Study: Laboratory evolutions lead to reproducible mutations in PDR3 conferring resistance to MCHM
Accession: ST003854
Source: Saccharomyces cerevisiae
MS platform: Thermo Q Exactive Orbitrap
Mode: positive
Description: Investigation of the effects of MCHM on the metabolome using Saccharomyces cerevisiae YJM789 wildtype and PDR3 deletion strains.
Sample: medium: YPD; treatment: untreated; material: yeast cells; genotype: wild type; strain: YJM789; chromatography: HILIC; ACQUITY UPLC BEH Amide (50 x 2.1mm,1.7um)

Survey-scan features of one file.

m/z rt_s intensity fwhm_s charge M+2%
303.130 138 7.0e5 3 - -
599.279 138 6.7e5 3 - -
445.204 138 6.7e5 4 - -
515.221 138 4.9e5 3 - -
691.303 138 4.2e5 3 - -
329.194 138 3.7e5 5 - -
291.130 138 3.1e5 10 - -
596.229 138 3.0e5 4 - -
530.258 138 2.8e5 4 - -
523.215 138 2.6e5 3 - -
251.626 138 2.6e5 6 - -
529.226 138 2.0e5 3 - -
338.058 138 1.1e5 7 - -
99.014 138 8.7e4 13 - -
295.074 139 1.2e6 4 2 -
575.286 139 5.9e5 3 - -
454.728 139 3.5e5 3 2 -
83.072 139 2.9e5 17 - -
586.279 139 2.6e5 4 - -
335.156 139 2.1e5 5 - -
572.267 139 1.4e5 3 - -
568.273 139 1.8e6 3 1 6
247.104 139 7.3e5 3 - -
502.245 139 6.1e5 6 - -
284.640 139 5.7e5 4 - -
305.109 139 5.7e5 4 - -
731.853 139 5.2e5 3 2 -
517.226 139 5.0e5 7 1 -
287.077 139 4.5e5 3 - -
740.366 139 3.2e5 3 - -
452.176 139 3.0e5 3 - -
392.186 139 3.0e5 3 - -
604.258 139 1.7e5 4 - -
326.052 139 1.6e5 7 - -
199.181 139 9.3e4 25 - -
121.069 139 8.2e4 9 - -
696.332 140 1.7e6 3 1 -
348.670 140 1.5e6 4 2 -
573.252 140 1.2e6 4 - -
170.066 140 1.2e6 3 - -
213.582 140 8.1e5 3 - -
136.062 140 7.3e5 4 - -
404.178 140 6.7e5 3 - -
715.832 140 5.4e5 3 2 -
194.066 140 4.9e5 3 - -
714.342 140 2.4e5 3 - -
655.305 140 1.9e5 3 - -
324.059 140 1.5e5 11 - -
663.258 140 1.4e5 3 - -
171.025 140 6.3e4 5 - -
629.290 141 1.7e6 3 1 -
333.141 141 1.6e6 3 - -
393.144 141 1.1e6 4 - -
433.168 141 5.0e5 5 - -
211.108 141 4.2e5 4 - -
490.179 141 3.5e5 4 - -
315.149 141 2.6e5 3 - -
578.275 141 1.9e5 5 - -
306.191 141 1.1e5 22 - -
149.024 141 9.4e4 29 - -
243.159 141 6.5e4 6 - -
162.076 142 1.7e6 4 - -
687.295 142 1.4e6 4 1 -
567.284 142 1.0e6 4 2 -
575.251 142 9.2e5 4 - -
522.187 142 8.7e5 3 - -
305.646 142 8.3e5 3 2 -
180.087 142 8.3e5 5 - -
689.274 142 4.8e5 4 1 -
613.294 142 4.0e5 3 - -
632.266 142 3.1e5 4 - -
448.203 142 3.0e5 3 - -
533.221 142 2.5e5 4 - -
497.733 142 1.9e5 4 - -
616.258 142 1.8e5 5 - -
651.328 142 1.7e5 3 - -
284.438 142 1.5e5 3 - -
348.152 142 1.5e5 6 - -
206.056 142 1.3e5 11 - -
244.166 142 1.0e5 4 - -
143.082 142 8.2e4 9 - -
576.351 143 8.4e5 4 - -
288.679 143 5.3e5 4 - -
412.144 143 4.9e5 3 - -
560.232 143 3.7e5 3 - -
226.155 143 3.5e5 4 - -
387.199 143 2.6e5 3 - -
277.115 143 2.4e5 3 - -
318.055 143 2.0e5 4 - -
400.183 143 1.9e5 4 - -
681.321 143 1.9e5 3 - -
376.147 143 1.6e5 4 - -
101.060 143 7.6e4 6 - -
303.145 143 1.6e6 3 - -
640.295 143 1.1e6 4 2 -
238.155 143 7.5e5 3 - -
620.253 143 7.5e5 4 - -
321.141 143 5.9e5 3 - -
652.802 143 5.2e5 3 - -
405.685 143 2.8e5 3 - -
